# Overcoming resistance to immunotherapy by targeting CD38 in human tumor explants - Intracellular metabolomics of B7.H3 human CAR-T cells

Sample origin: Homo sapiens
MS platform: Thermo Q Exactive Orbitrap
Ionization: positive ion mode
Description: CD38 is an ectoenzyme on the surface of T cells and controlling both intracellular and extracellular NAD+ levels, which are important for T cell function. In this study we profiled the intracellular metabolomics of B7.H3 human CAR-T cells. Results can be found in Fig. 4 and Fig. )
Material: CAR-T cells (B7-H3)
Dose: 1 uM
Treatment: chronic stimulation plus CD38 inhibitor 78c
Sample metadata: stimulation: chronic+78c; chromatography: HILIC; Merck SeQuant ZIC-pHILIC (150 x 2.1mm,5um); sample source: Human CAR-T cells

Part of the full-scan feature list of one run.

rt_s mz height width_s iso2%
618 630.071 2.5e5 12 -
619 167.068 9.7e5 20 -
619 114.066 8.2e5 15 -
619 132.077 4.1e5 16 -
619 348.022 4.0e5 21 -
619 204.087 3.2e5 19 -
619 424.044 3.0e5 9 -
619 169.134 2.6e5 512 -
620 166.081 9.5e5 19 -
620 166.131 3.2e5 9 -
620 166.057 3.0e5 19 -
620 252.048 2.7e5 14 -
620 166.087 2.5e5 19 -
621 166.013 6.0e5 15 -
621 245.113 3.8e5 16 -
623 160.108 1.1e6 44 -
623 190.119 4.8e5 15 -
623 198.040 4.5e5 13 -
623 166.047 2.9e5 6 -
623 144.987 2.6e5 26 -
623 138.055 2.4e5 24 -
624 320.109 1.4e6 14 -
624 212.056 5.4e5 14 -
624 360.102 3.7e5 30 -
624 245.077 3.6e5 38 -
624 142.123 3.0e5 524 -
625 259.056 3.4e5 13 -
626 244.093 9.4e5 15 -
626 73.076 4.9e5 7 -
626 206.114 4.7e5 24 -
627 88.076 1.1e6 258 -
627 329.062 8.0e5 12 -
627 386.120 6.2e5 14 -
627 236.998 3.7e5 27 -
627 428.084 3.0e5 8 -
627 469.018 2.4e5 20 -
627 276.072 2.4e5 16 -
628 191.067 9.7e5 15 -
628 351.044 9.6e5 10 -
628 257.077 4.9e5 19 -
628 289.067 4.3e5 10 -
630 155.045 2.9e5 19 -
631 285.072 1.2e6 10 -
631 192.051 1.1e6 15 -
631 255.009 9.6e5 24 -
631 278.087 5.8e5 17 -
631 174.998 5.5e5 27 -
631 292.114 5.3e5 23 -
631 174.040 3.8e5 17 -
631 156.987 3.2e5 28 -
631 332.045 2.6e5 16 -
631 213.048 2.5e5 13 -
631 195.077 2.4e5 96 -
632 338.120 2.1e6 22 -
632 210.061 1.6e6 13 -
632 228.098 9.1e5 29 -
632 258.061 4.2e5 19 -
632 173.056 3.8e5 17 -
632 255.109 3.0e5 12 -
632 264.072 2.8e5 13 -
632 248.077 2.4e5 24 -
633 233.027 6.4e5 10 -
633 296.098 4.3e5 21 -
633 216.098 3.6e5 24 -
633 451.008 3.0e5 23 -
634 172.108 2.1e6 23 -
634 293.098 8.2e5 21 -
634 236.077 4.2e5 19 -
634 164.056 3.5e5 13 -
634 309.095 3.5e5 34 -
634 235.093 3.1e5 15 -
634 242.066 2.3e5 15 -
635 251.041 1.4e6 13 -
635 291.083 7.2e5 13 -
635 276.091 3.4e5 19 -
637 248.042 8.0e5 13 -
637 263.013 7.0e5 13 -
637 287.001 3.6e5 12 -
637 250.045 2.6e5 12 -
637 244.045 2.4e5 12 -
638 271.027 1.6e6 12 -
639 142.027 6.7e5 12 -
639 171.040 4.5e5 13 -
639 164.009 2.9e5 10 -
640 201.051 4.8e5 12 -
640 189.124 2.9e5 100 -
641 127.050 9.9e5 19 -
645 207.062 2.3e6 15 -
645 198.088 2.6e5 14 -
646 260.197 1.6e6 15 -
646 247.140 1.6e6 12 -
646 146.045 5.6e5 13 -
646 230.134 3.0e5 12 -
647 294.130 3.3e5 26 -
647 161.056 2.9e5 18 -
648 145.061 5.8e5 13 -
648 361.086 3.1e5 25 -
651 273.072 6.3e5 41 -
652 261.121 4.3e5 45 -
652 230.027 3.8e5 11 -
